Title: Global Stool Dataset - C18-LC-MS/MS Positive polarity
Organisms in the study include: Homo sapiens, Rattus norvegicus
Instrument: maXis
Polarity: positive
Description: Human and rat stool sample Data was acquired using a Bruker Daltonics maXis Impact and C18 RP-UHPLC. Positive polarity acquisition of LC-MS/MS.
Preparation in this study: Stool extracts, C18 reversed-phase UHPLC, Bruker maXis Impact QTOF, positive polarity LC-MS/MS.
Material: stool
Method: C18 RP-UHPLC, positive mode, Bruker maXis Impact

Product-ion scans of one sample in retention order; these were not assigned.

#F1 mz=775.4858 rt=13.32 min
> 103.0368: 3091
> 108.0880: 4699
> 115.0734: 4006
> 151.0646: 4481
> 175.1337: 6118
> 177.1129: 3534
> 180.0878: 3817
> 191.0871: 3912
> 233.1698: 2745
> 313.1969: 2839
> 361.1879: 4543
> 519.8099: 2870
> 535.3134: 2808
> 556.3260: 3469
> 577.3538: 3690
> 637.3746: 4165
> 695.4106: 3501
> 697.3958: 3091
> 724.4370: 2903
> 725.4294: 3469
> 747.4509: 3186
> 775.4875: 10000

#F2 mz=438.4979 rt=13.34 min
> 139.1105: 657
> 140.1063: 621
> 144.9878: 739
> 159.8523: 844
> 169.1052: 727
> 171.0026: 645
> 179.1421: 680
> 189.0105: 692
> 203.0187: 762
> 214.2524: 1008
> 223.0846: 621
> 255.8649: 867
> 270.3074: 621
> 301.1403: 645
> 312.2198: 680
> 357.2944: 797
> 362.8389: 633
> 380.8061: 668
> 390.3687: 645
> 398.1677: 657
> 419.2551: 680
> 438.4994: 10000

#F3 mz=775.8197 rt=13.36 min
> 103.0391: 3224
> 117.0911: 3642
> 151.0733: 2805
> 157.1186: 3195
> 175.1305: 3252
> 235.1151: 4595
> 313.1851: 2745
> 377.1689: 3462
> 491.3055: 3313
> 498.2915: 3402
> 505.3073: 3402
> 505.3170: 2985
> 543.3181: 3313
> 549.3314: 4207
> 582.3118: 3909
> 595.3213: 2776
> 607.3621: 2836
> 625.3611: 2836
> 637.3885: 2776
> 665.3919: 4207
> 773.5011: 3014
> 775.8179: 10000

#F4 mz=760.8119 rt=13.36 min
> 108.0840: 2688
> 117.0882: 3877
> 147.0640: 2532
> 157.1245: 3074
> 175.1306: 4289
> 195.0883: 3127
> 217.0969: 2740
> 296.1733: 2352
> 299.1310: 2584
> 347.1710: 2740
> 353.1848: 2584
> 389.2472: 3488
> 425.2386: 2765
> 433.2374: 2429
> 434.2438: 2946
> 447.2860: 2946
> 479.2560: 2378
> 715.4556: 2429
> 754.4879: 2791
> 758.0216: 3877
> 758.5187: 3488
> 760.8051: 10000

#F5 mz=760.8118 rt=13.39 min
> 117.0894: 2140
> 133.0860: 4805
> 147.0635: 1848
> 151.0650: 2335
> 159.1354: 3230
> 175.1308: 6421
> 237.1194: 2549
> 285.8121: 1750
> 347.1652: 2179
> 377.1755: 2159
> 395.2324: 1946
> 447.2924: 1713
> 477.2615: 1750
> 491.2653: 2120
> 525.3200: 2004
> 613.3382: 1750
> 665.4009: 1887
> 757.5099: 2373
> 758.0291: 1868
> 758.5258: 3171
> 758.8198: 1693
> 760.8077: 10000

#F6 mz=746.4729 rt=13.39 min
> 103.0385: 2109
> 117.0893: 1140
> 175.1382: 2634
> 221.1360: 1285
> 233.1783: 1153
> 331.2088: 1455
> 363.1643: 1219
> 389.2042: 1180
> 391.1907: 1415
> 429.2773: 1258
> 447.2914: 1651
> 453.2649: 1180
> 483.2740: 1481
> 505.3283: 1310
> 512.3035: 1494
> 535.3013: 1507
> 580.3300: 1349
> 593.3405: 1861
> 616.3696: 1612
> 622.3826: 1546
> 692.7882: 1349
> 746.4704: 10000

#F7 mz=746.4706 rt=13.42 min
> 97.0643: 2183
> 99.0820: 2668
> 103.0378: 5488
> 117.0913: 3750
> 133.0837: 2542
> 151.0657: 2416
> 175.1311: 2203
> 179.0977: 4429
> 338.1826: 2605
> 353.1826: 2183
> 371.2375: 2288
> 396.2156: 2310
> 413.2684: 2668
> 433.2396: 2161
> 451.2180: 2795
> 454.2610: 2585
> 498.3026: 2500
> 535.3141: 2203
> 609.3343: 2203
> 665.3981: 2416
> 685.3910: 2183
> 746.4717: 10000

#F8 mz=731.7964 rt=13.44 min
> 117.0892: 3025
> 133.0856: 2114
> 158.0741: 1737
> 173.0791: 1653
> 175.1320: 3921
> 179.1089: 1779
> 233.1716: 1653
> 287.1693: 1400
> 433.2416: 1848
> 439.2509: 1779
> 446.2690: 1443
> 455.2554: 1709
> 468.2785: 1512
> 504.3082: 1681
> 511.3210: 1610
> 535.2977: 1947
> 623.3604: 1932
> 683.4267: 1765
> 709.4469: 1610
> 711.4211: 1779
> 725.4282: 1499
> 731.7945: 10000

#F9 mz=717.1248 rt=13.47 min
> 117.0905: 1631
> 166.1277: 2246
> 173.0785: 2400
> 175.1345: 3384
> 177.1097: 1570
> 206.1378: 1538
> 233.1753: 1431
> 371.2433: 1801
> 400.1850: 1415
> 433.2403: 2031
> 462.2654: 1554
> 490.2914: 1969
> 497.3046: 1538
> 519.8094: 1877
> 563.3746: 2292
> 565.3243: 1769
> 578.3428: 2139
> 607.3641: 1661
> 608.3753: 1692
> 693.4301: 1461
> 715.4337: 1708
> 717.1217: 10000

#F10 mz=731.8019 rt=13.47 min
> 117.0897: 2566
> 127.0779: 1643
> 175.1358: 3306
> 180.0895: 1704
> 200.7780: 1664
> 217.1064: 1848
> 233.1752: 1766
> 400.1927: 1786
> 406.6765: 1704
> 447.2845: 1786
> 505.2973: 1909
> 506.3008: 1890
> 549.3431: 1992
> 579.3304: 1746
> 622.4055: 1683
> 679.4503: 2156
> 683.9634: 1664
> 696.4337: 1848
> 712.4695: 1664
> 714.1227: 1643
> 729.4859: 2156
> 731.7990: 10000

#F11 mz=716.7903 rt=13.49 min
> 103.0390: 3399
> 108.0852: 1768
> 117.0923: 2417
> 157.1042: 2732
> 157.1266: 2693
> 175.1344: 2240
> 205.1053: 2495
> 233.1746: 3183
> 303.1375: 1789
> 317.1566: 1808
> 433.2425: 2299
> 460.2827: 1768
> 476.2942: 1847
> 490.9227: 1906
> 491.2862: 2654
> 621.4036: 2024
> 621.4365: 2162
> 622.4247: 1867
> 679.4709: 2948
> 681.4300: 1867
> 714.7991: 1906
> 716.7831: 10000

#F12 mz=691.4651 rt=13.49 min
> 117.0941: 7993
> 157.1241: 3569
> 173.0852: 5430
> 175.1324: 10000
> 232.1210: 3384
> 284.8193: 4460
> 313.2007: 3420
> 325.1679: 3345
> 346.2082: 3308
> 360.2014: 4053
> 391.2654: 3940
> 447.3014: 7324
> 468.0987: 3345
> 475.7807: 3533
> 505.2967: 3569
> 505.3358: 5054
> 545.3638: 4053
> 643.6449: 3308
> 677.4362: 3494
> 687.4222: 3606
> 688.4458: 9370
> 691.4605: 4089

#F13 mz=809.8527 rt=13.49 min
> 102.0679: 1260
> 103.0406: 2084
> 117.0913: 2488
> 133.0862: 2505
> 157.1224: 1874
> 175.1331: 2246
> 177.1092: 1809
> 191.0932: 1503
> 217.1132: 1212
> 331.1668: 1809
> 367.1954: 1340
> 441.2383: 1260
> 484.2817: 1697
> 505.3376: 1260
> 563.3748: 1874
> 621.4227: 1309
> 665.4352: 1277
> 667.3976: 1470
> 756.8417: 1357
> 769.4635: 1277
> 790.8182: 1244
> 809.8483: 10000

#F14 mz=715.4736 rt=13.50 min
> 108.0902: 3696
> 115.0765: 4917
> 117.0889: 10000
> 133.0874: 6807
> 144.0746: 4832
> 161.0805: 4495
> 166.0913: 5884
> 175.1330: 3950
> 197.1142: 3530
> 232.1344: 3992
> 333.1485: 3655
> 341.1862: 3572
> 389.2567: 4202
> 405.2223: 4075
> 447.2982: 4412
> 520.3137: 5000
> 593.3549: 3655
> 598.3582: 3950
> 667.3817: 4917
> 672.1693: 3572
> 709.4210: 3823
> 712.4489: 4119

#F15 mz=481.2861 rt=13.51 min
> 138.0245: 789
> 149.0219: 994
> 163.9112: 804
> 165.1248: 1010
> 185.0185: 1136
> 191.1025: 773
> 207.1749: 820
> 251.9411: 773
> 310.9752: 899
> 315.1851: 804
> 316.9662: 931
> 339.0966: 804
> 341.3111: 1057
> 343.2241: 1104
> 345.2407: 804
> 348.2054: 820
> 377.2153: 789
> 403.0950: 883
> 409.8918: 836
> 413.2591: 883
> 479.2634: 773
> 481.2881: 10000

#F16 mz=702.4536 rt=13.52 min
> 103.0400: 3984
> 117.0942: 2296
> 133.0875: 2236
> 144.0778: 2236
> 151.0696: 2764
> 157.1270: 2338
> 175.1343: 1788
> 221.1391: 1910
> 235.1208: 2603
> 318.1691: 1727
> 381.2151: 1708
> 419.2298: 2378
> 433.2417: 1890
> 476.3302: 1708
> 491.3203: 1809
> 505.3297: 1748
> 540.3204: 1870
> 593.3378: 2134
> 621.4132: 1748
> 661.6910: 1971
> 665.4236: 3271
> 702.4521: 10000

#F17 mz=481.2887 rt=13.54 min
> 101.0698: 759
> 122.9740: 834
> 126.9782: 784
> 150.0506: 695
> 192.0965: 670
> 201.0362: 721
> 227.0279: 683
> 239.1230: 771
> 240.9184: 822
> 248.0856: 721
> 267.1451: 746
> 274.0606: 759
> 311.1201: 683
> 374.9822: 645
> 401.0438: 670
> 413.1798: 784
> 435.3402: 721
> 436.3694: 936
> 447.3146: 695
> 464.4232: 683
> 479.3500: 746
> 481.2885: 10000

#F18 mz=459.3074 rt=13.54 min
> 128.0759: 1213
> 177.0285: 1351
> 177.1344: 1092
> 182.1187: 1040
> 183.0319: 1057
> 222.0834: 1196
> 235.0542: 4749
> 237.0558: 1040
> 245.8770: 1074
> 291.1175: 10000
> 291.1576: 1040
> 292.1187: 1230
> 309.1248: 1022
> 317.1656: 1092
> 336.3363: 1040
> 347.1813: 8940
> 347.2180: 1837
> 348.1818: 2651
> 403.2408: 1317
> 457.2673: 1040
> 457.3143: 1803
> 457.4245: 1040

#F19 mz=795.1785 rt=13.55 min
> 131.0693: 1879
> 157.1225: 1770
> 161.0815: 1934
> 163.1010: 1587
> 175.1367: 3175
> 291.2229: 1697
> 389.2483: 1770
> 411.2305: 2262
> 418.2404: 1770
> 433.2663: 1679
> 435.2187: 1825
> 449.2424: 1898
> 475.2823: 2810
> 482.3029: 1915
> 483.2952: 2044
> 491.2794: 1971
> 505.3012: 1806
> 564.8428: 1806
> 592.3732: 1624
> 695.4210: 1915
> 793.5396: 2245
> 795.1812: 10000

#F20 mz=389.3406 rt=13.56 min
> 105.0735: 866
> 147.1044: 1102
> 149.0253: 10000
> 150.0265: 2566
> 167.0364: 819
> 184.8922: 819
> 201.8685: 803
> 218.0965: 850
> 229.1022: 1024
> 241.1961: 977
> 247.9385: 850
> 251.1255: 1165
> 287.2331: 898
> 292.0299: 1197
> 332.2513: 898
> 334.8070: 977
> 337.2520: 803
> 341.2096: 1606
> 355.2684: 1417
> 387.1777: 1134
> 387.3146: 1134
> 389.3442: 2520

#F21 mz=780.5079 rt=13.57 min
> 108.0851: 1114
> 115.0754: 873
> 117.0923: 2576
> 131.0947: 881
> 147.0680: 1072
> 151.0647: 964
> 175.1337: 1429
> 180.0915: 981
> 217.1089: 948
> 233.1771: 1770
> 389.7173: 972
> 447.2884: 1122
> 490.2941: 1338
> 542.3338: 898
> 563.3603: 1180
> 592.3687: 1089
> 627.3503: 981
> 628.4012: 864
> 735.9681: 1014
> 763.1557: 1097
> 767.4962: 1089
> 780.5060: 10000

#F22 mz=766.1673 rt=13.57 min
> 101.0613: 1932
> 103.0390: 2096
> 115.0766: 2587
> 117.0932: 3634
> 133.0876: 2767
> 137.1091: 2079
> 147.0647: 2538
> 175.1345: 2898
> 177.1167: 3601
> 381.2176: 1964
> 432.2529: 1899
> 447.3057: 1964
> 448.2563: 2784
> 511.3278: 1801
> 593.8619: 1866
> 595.3320: 1784
> 607.3826: 2160
> 680.9334: 1768
> 681.4392: 3093
> 695.4201: 2047
> 738.4639: 2963
> 766.1741: 10000

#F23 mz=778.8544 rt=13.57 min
> 103.0417: 4812
> 117.0920: 4392
> 147.0673: 4158
> 157.1247: 6357
> 175.1346: 10000
> 224.1162: 5420
> 233.1774: 5327
> 333.1623: 6494
> 376.2120: 4580
> 389.2578: 7944
> 419.2325: 4111
> 460.2871: 5654
> 468.7998: 4673
> 475.2581: 4065
> 549.3326: 5376
> 586.3705: 5000
> 610.3453: 5186
> 613.4086: 4065
> 709.4485: 4019
> 738.5015: 4580
> 754.4810: 5654
> 755.4506: 6777

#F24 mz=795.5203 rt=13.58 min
> 103.0402: 4649
> 144.0775: 2528
> 166.0957: 2877
> 177.1129: 2528
> 188.1029: 3807
> 197.1197: 3807
> 318.1726: 2790
> 331.2095: 3576
> 347.1706: 3342
> 360.2084: 3081
> 361.1961: 2470
> 369.2024: 3402
> 396.7414: 2733
> 427.2462: 2587
> 431.2353: 3807
> 433.2492: 2500
> 490.9578: 3342
> 504.8134: 2470
> 606.3871: 2644
> 607.3755: 3109
> 665.4544: 2557
> 795.5200: 10000

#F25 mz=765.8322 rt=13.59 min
> 99.0819: 1368
> 103.0406: 2686
> 115.0749: 1726
> 117.0940: 1144
> 166.0918: 1492
> 173.0788: 1277
> 175.1345: 2462
> 337.1963: 1368
> 373.2323: 1195
> 433.2871: 1328
> 445.2896: 1195
> 447.2973: 1185
> 475.2852: 1165
> 491.2940: 1185
> 505.3470: 1246
> 563.3748: 1389
> 584.3566: 1185
> 622.3752: 1379
> 666.4216: 1256
> 709.4472: 1359
> 763.8187: 1277
> 765.8298: 10000

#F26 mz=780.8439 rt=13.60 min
> 103.0406: 2698
> 115.0780: 2393
> 117.0957: 1370
> 118.0951: 1687
> 147.0688: 1190
> 166.0893: 1591
> 175.1348: 2324
> 194.1081: 1204
> 226.1311: 1190
> 243.8065: 1231
> 284.8159: 1355
> 453.2779: 1204
> 490.8174: 1466
> 505.3431: 2130
> 556.3350: 1342
> 577.3760: 1383
> 608.3835: 1453
> 665.4401: 1466
> 673.4185: 1383
> 757.4523: 1466
> 761.1735: 1521
> 780.8420: 10000

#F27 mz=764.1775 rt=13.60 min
> 103.0395: 7451
> 147.0682: 7017
> 157.1251: 9253
> 175.1305: 7515
> 205.1065: 6709
> 233.1748: 7207
> 235.1233: 7891
> 267.1493: 6958
> 289.1306: 6460
> 419.2321: 7144
> 446.2867: 6274
> 447.2674: 10000
> 482.2939: 7144
> 503.3368: 6333
> 505.3383: 7329
> 512.8040: 7515
> 563.3808: 7017
> 593.3834: 7144
> 639.3668: 8569
> 651.3964: 6333
> 658.9354: 6646
> 746.1631: 6772

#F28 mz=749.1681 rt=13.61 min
> 103.0417: 6890
> 117.0920: 6724
> 147.0661: 6680
> 157.1246: 5127
> 173.0817: 8237
> 175.1357: 10000
> 195.0964: 6343
> 210.1137: 6387
> 217.1154: 4370
> 233.1751: 4958
> 235.1181: 4453
> 375.2074: 5547
> 397.2196: 4370
> 403.2323: 5000
> 405.2420: 4873
> 417.2643: 4453
> 426.7374: 5674
> 463.2619: 4285
> 513.3203: 5630
> 600.8735: 4917
> 745.4828: 4790
> 746.8315: 6304

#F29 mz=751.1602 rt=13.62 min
> 103.0417: 2896
> 117.0926: 1666
> 175.1358: 2103
> 195.0930: 1448
> 233.1779: 2542
> 338.1841: 1407
> 418.2159: 1776
> 433.2453: 1298
> 436.2307: 1271
> 447.2968: 3047
> 455.2739: 2158
> 475.2913: 1326
> 484.2833: 1613
> 492.2975: 1257
> 542.3339: 1339
> 571.3452: 1968
> 621.4214: 1326
> 622.4318: 1353
> 649.4159: 1311
> 708.7263: 1476
> 709.4345: 2200
> 751.1562: 10000

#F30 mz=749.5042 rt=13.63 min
> 108.0877: 6792
> 117.0918: 10000
> 137.1073: 7114
> 165.0932: 8022
> 175.1362: 9678
> 177.1131: 5562
> 232.1283: 5884
> 332.1846: 5723
> 375.2172: 8237
> 381.2241: 5508
> 410.2502: 6470
> 419.2328: 5669
> 447.3016: 5991
> 454.7666: 8291
> 461.2809: 5562
> 467.3179: 6416
> 475.2896: 5884
> 504.3242: 5991
> 520.8127: 6738
> 599.3836: 6255
> 599.8674: 6045
> 731.8364: 8608

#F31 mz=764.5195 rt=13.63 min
> 115.0770: 6089
> 133.0884: 3479
> 175.1348: 10000
> 180.0869: 3162
> 205.1250: 3833
> 215.8551: 3635
> 221.1349: 4465
> 233.1781: 3992
> 294.0667: 3162
> 380.7495: 3635
> 389.2566: 3479
> 407.1960: 3596
> 417.2497: 4072
> 433.9133: 3201
> 489.3056: 4309
> 533.3395: 3518
> 579.3414: 3677
> 607.3851: 3440
> 621.4274: 4111
> 651.4224: 4072
> 730.7387: 3440
> 746.1623: 3201

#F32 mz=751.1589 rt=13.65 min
> 117.0927: 1460
> 157.1252: 1334
> 173.0821: 1755
> 175.1329: 1516
> 215.1695: 1867
> 239.1209: 1446
> 249.1347: 1531
> 342.7817: 2387
> 362.2071: 1670
> 375.2103: 2007
> 430.2672: 1516
> 439.2737: 1460
> 483.7898: 1713
> 513.3116: 1404
> 549.3228: 2149
> 571.3466: 1784
> 580.3577: 1432
> 708.9948: 1446
> 727.1411: 1685
> 748.8190: 1980
> 749.1537: 1825
> 751.1591: 10000

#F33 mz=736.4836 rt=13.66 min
> 103.0416: 1862
> 115.0760: 1639
> 117.0916: 2417
> 157.1255: 1931
> 175.1366: 3069
> 176.1362: 1403
> 190.9096: 1694
> 263.1561: 1570
> 305.1592: 1597
> 361.1891: 1389
> 390.2654: 1375
> 419.2325: 1666
> 432.2591: 1597
> 453.2783: 1486
> 505.3422: 1431
> 578.3637: 1833
> 591.3710: 1486
> 598.3893: 1736
> 609.3655: 1361
> 697.9778: 1444
> 717.4817: 1639
> 736.4832: 10000

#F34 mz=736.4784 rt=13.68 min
> 103.0421: 4088
> 108.0861: 4326
> 117.0897: 3886
> 151.0709: 4462
> 175.1334: 3989
> 233.1746: 4256
> 314.2171: 3447
> 371.2531: 3211
> 389.2506: 3751
> 391.1953: 4256
> 491.2853: 3515
> 495.2442: 4733
> 505.3451: 3886
> 520.3137: 4223
> 534.8389: 3346
> 550.3287: 3718
> 578.3484: 3447
> 620.4088: 3718
> 637.4010: 3784
> 734.4774: 4190
> 734.7978: 4088
> 736.4830: 10000

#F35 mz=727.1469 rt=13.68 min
> 103.0408: 3228
> 117.0912: 3123
> 133.0867: 2327
> 157.1234: 3584
> 186.1243: 2159
> 345.1860: 1865
> 363.1656: 1782
> 373.2160: 1803
> 375.2215: 2118
> 377.1820: 1865
> 389.2614: 1761
> 390.2548: 1844
> 405.2151: 2683
> 409.9021: 1992
> 433.2713: 2222
> 451.2171: 2766
> 469.2686: 2390
> 469.3073: 1844
> 487.3414: 2474
> 643.3928: 2915
> 686.9579: 2369
> 727.1456: 10000

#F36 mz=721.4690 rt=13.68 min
> 157.1254: 4384
> 175.1377: 2837
> 217.1116: 2464
> 355.3017: 2607
> 376.2001: 2636
> 382.2246: 3524
> 417.2628: 3524
> 419.2363: 2923
> 424.2601: 3295
> 435.2290: 3438
> 440.2622: 4527
> 447.2895: 3266
> 473.1044: 2493
> 498.3013: 3725
> 561.4192: 2636
> 623.3649: 2607
> 696.4517: 2693
> 709.4328: 2665
> 719.2053: 3209
> 719.4548: 2665
> 719.7242: 3410
> 721.4670: 10000

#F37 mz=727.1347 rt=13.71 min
> 115.0750: 5257
> 117.0927: 4740
> 151.0647: 3738
> 157.1188: 4134
> 175.1284: 2856
> 188.0983: 2340
> 207.1244: 3312
> 233.1717: 2370
> 278.9821: 2460
> 368.1648: 2340
> 447.3005: 3495
> 491.2883: 2643
> 505.3310: 3860
> 512.3078: 3403
> 513.3042: 3432
> 519.8459: 2460
> 556.8284: 3221
> 563.3679: 2948
> 585.3409: 3039
> 687.4429: 3495
> 702.4449: 3495
> 727.1393: 10000

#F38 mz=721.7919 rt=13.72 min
> 117.0899: 2094
> 144.0805: 1764
> 175.1341: 1570
> 208.1297: 1667
> 353.1752: 1939
> 375.1891: 1958
> 382.2082: 1880
> 389.2131: 1860
> 411.2252: 3003
> 433.1889: 1609
> 440.2714: 1899
> 447.2516: 1744
> 447.2943: 3451
> 451.2135: 1783
> 505.3316: 1764
> 537.3163: 1687
> 547.3029: 2074
> 667.4259: 1705
> 669.3797: 1705
> 672.9174: 1764
> 719.5430: 1667
> 721.7961: 10000

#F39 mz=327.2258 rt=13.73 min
> 53.9264: 421
> 109.1005: 467
> 114.0872: 434
> 115.9625: 506
> 118.9668: 453
> 143.0170: 414
> 184.1698: 473
> 186.2169: 440
> 192.8718: 992
> 203.1623: 453
> 213.1299: 447
> 215.8926: 414
> 220.8774: 473
> 222.8640: 716
> 233.8963: 749
> 235.0471: 414
> 238.8699: 742
> 243.8808: 539
> 251.9079: 578
> 255.1711: 467
> 325.2126: 907
> 327.2258: 10000

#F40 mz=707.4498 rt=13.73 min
> 133.0849: 4446
> 175.1320: 5551
> 190.8984: 4446
> 233.1738: 5229
> 235.1132: 3414
> 335.1815: 3237
> 381.7437: 3059
> 418.2305: 4662
> 447.2472: 3699
> 447.2582: 3630
> 447.2888: 3202
> 476.7654: 3202
> 477.2610: 4695
> 505.7978: 4054
> 564.3342: 3772
> 592.3604: 2988
> 621.8701: 3806
> 622.8551: 3237
> 679.4470: 3772
> 705.1064: 4234
> 705.7797: 3237
> 707.4514: 10000

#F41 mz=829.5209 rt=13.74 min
> 99.0791: 2853
> 101.0935: 2049
> 103.0364: 2604
> 117.0909: 2437
> 119.9700: 2049
> 158.9582: 2881
> 173.0758: 2021
> 175.1316: 2687
> 215.1427: 2049
> 233.1706: 3269
> 263.1708: 2049
> 303.1430: 2132
> 374.1889: 2049
> 378.1946: 2215
> 410.2383: 2106
> 512.3000: 2049
> 554.8314: 2132
> 565.8273: 2132
> 629.3533: 2189
> 643.8916: 2964
> 827.5195: 2354
> 829.5184: 10000

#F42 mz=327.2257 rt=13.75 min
> 111.0839: 612
> 115.9615: 1937
> 116.9726: 867
> 135.1178: 544
> 158.9682: 671
> 165.1101: 612
> 184.8799: 917
> 187.8757: 552
> 199.0188: 527
> 203.8580: 518
> 205.0763: 654
> 210.8787: 705
> 223.8666: 663
> 230.8680: 714
> 233.8925: 824
> 235.8838: 994
> 243.8762: 1011
> 251.9115: 535
> 269.1864: 535
> 289.0925: 637
> 325.2098: 1869
> 327.2249: 10000

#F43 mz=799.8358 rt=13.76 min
> 99.0778: 1500
> 103.0363: 1277
> 117.0894: 1421
> 133.0831: 3264
> 157.1199: 1277
> 175.1302: 1697
> 195.1015: 1092
> 208.1133: 1092
> 216.1059: 1092
> 231.1595: 1118
> 407.1882: 1644
> 435.2198: 1184
> 463.2543: 1342
> 505.2924: 1302
> 570.3375: 1368
> 615.3531: 1355
> 644.9764: 1118
> 699.3964: 1526
> 751.4744: 1184
> 755.9710: 1329
> 760.4676: 1132
> 799.8344: 10000

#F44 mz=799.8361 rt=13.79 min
> 103.0415: 1963
> 117.0888: 2040
> 175.1303: 3328
> 177.1130: 1196
> 191.0898: 1181
> 224.7903: 1304
> 232.1188: 1257
> 302.1439: 1181
> 317.1765: 1334
> 402.2411: 1242
> 447.2645: 1288
> 505.2977: 1948
> 514.6697: 1181
> 535.3079: 1304
> 614.8560: 1855
> 621.4068: 1350
> 643.3779: 1442
> 644.8711: 1426
> 727.4194: 1320
> 795.7327: 1320
> 797.8459: 1948
> 799.8320: 10000

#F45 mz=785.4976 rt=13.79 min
> 99.0802: 2245
> 103.0355: 2691
> 173.0789: 2084
> 181.1156: 1923
> 338.6771: 2004
> 349.1902: 2428
> 373.1826: 2084
> 389.2187: 2409
> 407.1767: 2955
> 410.2267: 2308
> 463.2463: 2529
> 504.3012: 2449
> 562.3344: 2024
> 579.3680: 2286
> 593.3597: 2004
> 607.3848: 1983
> 727.4324: 2084
> 737.1479: 2286
> 765.4993: 2286
> 767.4468: 1923
> 783.1584: 3075
> 785.4941: 10000

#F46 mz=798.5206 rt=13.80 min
> 103.0402: 7788
> 133.0844: 6787
> 151.0654: 10000
> 157.1195: 7427
> 177.1373: 6787
> 207.1197: 7715
> 215.1429: 6357
> 233.1716: 9785
> 351.9629: 5859
> 354.1778: 7070
> 389.2254: 6284
> 469.7831: 6216
> 475.7884: 5645
> 476.2808: 5859
> 505.9586: 7002
> 534.3577: 6929
> 535.3234: 6431
> 630.8849: 6855
> 654.0703: 5713
> 667.3715: 9141
> 701.4277: 5713
> 782.4959: 9927

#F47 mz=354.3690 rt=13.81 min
> 103.0921: 373
> 116.1047: 334
> 122.0540: 490
> 123.0398: 356
> 142.0727: 423
> 143.0220: 401
> 145.1143: 379
> 158.1526: 340
> 159.1149: 479
> 163.1509: 356
> 185.0911: 323
> 186.9590: 362
> 233.1558: 329
> 256.2164: 385
> 284.2912: 6450
> 285.0987: 423
> 285.2906: 986
> 285.3304: 429
> 286.2982: 329
> 307.1679: 345
> 312.3231: 602
> 354.3703: 10000

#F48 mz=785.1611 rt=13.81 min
> 103.0390: 5122
> 115.0743: 4808
> 166.1248: 2044
> 175.1320: 3702
> 217.1097: 2068
> 235.1161: 2044
> 252.1583: 2068
> 352.2617: 2044
> 405.1980: 2380
> 432.3916: 2020
> 439.2509: 2476
> 469.3055: 2068
> 493.2570: 2332
> 505.3000: 2404
> 518.3231: 2044
> 541.8434: 2236
> 621.3657: 4040
> 665.4035: 2644
> 687.4116: 1972
> 709.4296: 2116
> 765.8273: 2308
> 785.1591: 10000

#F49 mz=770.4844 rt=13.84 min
> 103.0408: 1483
> 117.0890: 1572
> 166.0905: 1572
> 188.0995: 1869
> 243.1430: 1157
> 331.2018: 1202
> 350.1978: 1514
> 384.2340: 1172
> 404.8539: 1232
> 433.2389: 1854
> 489.3005: 1276
> 519.2961: 1290
> 519.8162: 1958
> 523.2714: 1246
> 572.7145: 1216
> 578.8530: 1232
> 581.3295: 1514
> 665.3858: 1290
> 686.4321: 1172
> 725.4252: 1157
> 751.1437: 1796
> 770.4849: 10000

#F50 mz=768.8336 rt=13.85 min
> 103.0386: 7397
> 115.0753: 6743
> 157.1181: 6509
> 233.1687: 8403
> 344.8397: 5088
> 345.1978: 5801
> 375.1900: 6567
> 396.2194: 4851
> 397.2113: 7573
> 420.2110: 5088
> 426.2320: 4792
> 431.0575: 5562
> 431.2728: 10000
> 453.2739: 5205
> 453.3049: 5088
> 459.2747: 5386
> 476.3593: 5327
> 542.3226: 5977
> 562.3536: 5269
> 642.8793: 4734
> 658.4045: 5205
> 751.4921: 5205

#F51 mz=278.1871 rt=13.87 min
> 80.9543: 1044
> 91.0554: 1186
> 121.0254: 1770
> 144.0793: 1310
> 149.0213: 10000
> 150.0742: 1080
> 172.0278: 1097
> 173.1349: 1062
> 174.0935: 1062
> 186.1255: 1239
> 188.1415: 1221
> 191.0827: 1080
> 201.1516: 1080
> 204.0901: 991
> 220.2047: 1044
> 234.1244: 5542
> 235.1301: 2018
> 237.1212: 1097
> 248.1395: 1027
> 249.1445: 2566
> 263.1592: 3398
> 278.1876: 3665

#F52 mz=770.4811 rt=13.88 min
> 144.0770: 1917
> 175.1243: 1890
> 189.1068: 2179
> 206.1312: 2126
> 263.1873: 2126
> 295.8269: 2126
> 300.1400: 1969
> 341.1693: 2100
> 391.2557: 2047
> 454.7364: 1942
> 461.2618: 2021
> 461.7913: 2074
> 490.9947: 2257
> 513.3091: 2808
> 547.3394: 2834
> 637.3621: 1917
> 658.3846: 2126
> 663.4271: 2284
> 715.4763: 2074
> 762.4391: 2756
> 766.6560: 3542
> 770.4849: 10000

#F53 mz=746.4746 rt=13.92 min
> 117.0891: 7783
> 133.0859: 4000
> 144.0755: 3105
> 159.1392: 3572
> 254.1441: 3148
> 331.2059: 5019
> 371.1587: 3361
> 405.2145: 3148
> 408.2693: 3234
> 428.1536: 3318
> 505.3101: 5106
> 533.8214: 3191
> 556.3312: 4127
> 558.0168: 3318
> 563.9158: 3318
> 611.3979: 4127
> 642.3561: 3405
> 643.3893: 4381
> 692.7940: 3405
> 699.6826: 3148
> 744.8763: 3318
> 746.4760: 10000

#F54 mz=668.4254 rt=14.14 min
> 103.0394: 7957
> 163.0554: 7654
> 173.0758: 8466
> 175.1265: 7957
> 186.1213: 8062
> 188.0990: 9183
> 285.1743: 7957
> 303.1488: 10000
> 333.0042: 7755
> 367.7194: 8572
> 393.2383: 8466
> 419.2560: 8673
> 437.2379: 9591
> 445.7555: 7654
> 470.9676: 7548
> 502.8371: 8875
> 512.8080: 7548
> 520.8153: 8062
> 534.3154: 7548
> 553.3336: 10000
> 596.3591: 8875
> 653.4141: 9183

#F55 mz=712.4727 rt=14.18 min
> 157.1005: 2602
> 255.1884: 2639
> 307.1630: 2789
> 313.8423: 2751
> 350.1891: 3420
> 351.2190: 4312
> 364.2465: 3049
> 373.2289: 3233
> 389.2440: 3012
> 395.6547: 2677
> 409.2520: 2789
> 438.8790: 2901
> 447.2503: 5688
> 447.2860: 2751
> 452.2759: 2602
> 505.3263: 2714
> 562.8384: 2566
> 621.8875: 3718
> 622.4455: 2602
> 639.3857: 2714
> 691.6911: 3085
> 712.4676: 10000

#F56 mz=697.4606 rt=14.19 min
> 175.1329: 2603
> 190.8970: 4091
> 276.1635: 2900
> 284.8120: 2825
> 369.8713: 2678
> 380.7254: 2678
> 408.2594: 2751
> 409.2601: 3570
> 429.2836: 3570
> 437.2258: 3383
> 438.2852: 2938
> 447.2910: 3160
> 487.2834: 2975
> 495.9790: 2713
> 593.3753: 3532
> 621.4184: 2678
> 624.3513: 3272
> 625.8522: 2788
> 633.4430: 2678
> 677.7672: 2751
> 685.8640: 3012
> 697.4569: 10000

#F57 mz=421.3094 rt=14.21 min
> 97.0545: 1125
> 133.0892: 1144
> 151.9856: 1033
> 158.9997: 1033
> 172.9872: 1070
> 203.0451: 1070
> 210.0870: 1052
> 221.0541: 1255
> 221.0820: 1144
> 223.0411: 1107
> 243.0458: 1052
> 250.0680: 1328
> 269.0943: 1107
> 309.1847: 3154
> 310.1944: 1218
> 321.1411: 1476
> 343.2200: 1033
> 365.2449: 3745
> 366.2477: 2490
> 375.2592: 1052
> 419.2604: 2196
> 421.3085: 10000

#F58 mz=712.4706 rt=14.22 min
> 103.0363: 4665
> 144.0756: 7977
> 157.1232: 9206
> 390.1938: 4603
> 408.9105: 4603
> 432.2665: 4603
> 432.7461: 4479
> 446.9276: 5521
> 454.7652: 5031
> 461.2567: 4416
> 462.2776: 5584
> 469.7654: 4603
> 491.2891: 6319
> 498.8042: 4603
> 510.2800: 4724
> 512.7006: 4416
> 519.6552: 4603
> 541.3552: 4358
> 591.3678: 4541
> 593.6804: 4969
> 635.4264: 4416
> 712.4715: 10000

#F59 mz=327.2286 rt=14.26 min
> 88.9929: 651
> 115.9629: 704
> 126.9676: 574
> 153.0240: 651
> 162.9922: 651
> 176.9839: 988
> 192.8737: 789
> 193.8743: 1256
> 194.8670: 720
> 210.8845: 1003
> 215.8872: 1279
> 220.8676: 819
> 222.8632: 773
> 228.8964: 1125
> 230.8805: 743
> 232.8661: 590
> 233.8985: 1026
> 235.8947: 1202
> 240.8799: 659
> 244.8860: 612
> 325.2100: 858
> 327.2284: 10000

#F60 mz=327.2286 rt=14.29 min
> 109.1063: 588
> 116.9692: 564
> 119.9689: 531
> 131.0881: 547
> 158.9625: 997
> 159.1228: 695
> 184.0906: 645
> 187.2252: 572
> 192.8702: 1071
> 202.8708: 695
> 215.8920: 898
> 220.8685: 1226
> 228.8960: 735
> 232.1419: 531
> 233.8981: 588
> 235.8931: 1290
> 238.8801: 1217
> 240.8711: 858
> 243.8835: 1462
> 261.8926: 1021
> 325.2105: 891
> 327.2299: 10000

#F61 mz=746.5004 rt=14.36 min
> 133.0872: 3614
> 221.1427: 4009
> 233.0547: 5706
> 244.1131: 3671
> 259.1231: 3785
> 351.2396: 3728
> 360.2183: 3671
> 364.2245: 3953
> 369.8606: 4348
> 424.2666: 4291
> 447.2806: 3896
> 469.7945: 4237
> 477.2664: 5082
> 511.3252: 3785
> 643.9036: 4519
> 654.4478: 4237
> 678.7626: 3728
> 680.4312: 3671
> 692.1117: 4066
> 702.1296: 3614
> 721.9880: 3671
> 746.5010: 10000

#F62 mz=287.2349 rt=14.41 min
> 115.9641: 2849
> 117.9587: 5674
> 145.0987: 2717
> 147.1211: 3008
> 174.1021: 3535
> 192.8729: 8418
> 193.8739: 2717
> 194.8675: 4856
> 202.8692: 2849
> 210.8821: 3508
> 212.8823: 5093
> 215.8874: 10000
> 217.8858: 2454
> 220.8648: 2717
> 230.8798: 4143
> 232.8657: 2534
> 233.8992: 3376
> 235.8984: 4856
> 237.8967: 2349
> 238.8786: 2322
> 285.2202: 2111
> 287.2353: 4302

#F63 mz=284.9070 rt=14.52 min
> 115.9622: 5942
> 126.9667: 1815
> 133.9711: 2389
> 137.1292: 2167
> 174.8604: 2333
> 190.8790: 2167
> 192.8708: 10000
> 202.8657: 3853
> 203.8687: 1815
> 210.8802: 7554
> 211.8814: 1852
> 212.8784: 3223
> 215.8873: 4260
> 217.8824: 2482
> 220.8684: 2537
> 228.8907: 3704
> 230.8803: 1870
> 233.8967: 4407
> 235.8939: 3481
> 238.8759: 3057
> 251.9042: 2722
> 261.8927: 2686
